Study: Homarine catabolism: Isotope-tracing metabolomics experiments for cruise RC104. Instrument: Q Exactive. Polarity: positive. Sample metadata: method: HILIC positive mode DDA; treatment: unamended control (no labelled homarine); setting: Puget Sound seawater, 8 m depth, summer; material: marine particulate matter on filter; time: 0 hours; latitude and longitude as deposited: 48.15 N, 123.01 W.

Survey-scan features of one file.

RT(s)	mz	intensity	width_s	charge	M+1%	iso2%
937	178.122	9.2e3	58	-	-	-
937	416.978	7.6e3	30	-	-	-
937	181.994	6.8e3	25	-	-	-
938	499.951	6.7e3	5	-	-	-
940	308.091	1.1e4	21	-	-	-
940	125.047	1.0e4	51	-	-	-
940	193.133	7.7e3	42	-	-	-
941	436.342	7.5e3	26	-	-	-
941	83.018	7.4e3	10	-	-	-
941	324.217	7.4e3	28	-	-	-
941	290.269	6.6e3	7	-	-	-
943	202.997	3.6e4	35	-	-	-
945	203.150	1.1e4	22	-	-	-
945	394.006	8.7e3	39	-	-	-
945	101.028	8.4e3	53	-	-	-
945	434.929	7.4e3	27	-	-	-
947	91.030	3.0e4	166	-	-	-
947	103.087	1.2e4	103	-	-	-
947	91.543	1.1e4	50	-	-	-
947	229.199	1.0e4	19	-	-	-
947	95.086	9.1e3	159	-	-	-
947	99.092	7.4e3	12	-	-	-
948	115.095	1.5e4	92	-	-	-
948	416.978	7.7e3	12	-	-	-
948	181.163	7.5e3	32	-	-	-
948	663.861	6.7e3	15	-	-	-
948	184.037	6.6e3	29	-	-	-
950	123.394	1.2e4	12	-	-	-
950	179.064	1.2e4	29	-	-	-
950	176.025	7.8e3	15	-	-	-
950	280.999	7.8e3	9	-	-	-
950	97.065	6.7e3	10	-	-	-
951	156.983	2.5e4	58	-	-	-
951	180.073	1.2e4	29	-	-	-
951	101.035	8.1e3	75	-	-	-
951	165.147	6.9e3	12	-	-	-
952	160.023	1.3e4	26	-	-	-
952	308.990	1.1e4	66	-	-	-
952	112.051	9.5e3	56	-	-	-
952	165.051	9.3e3	15	-	-	-
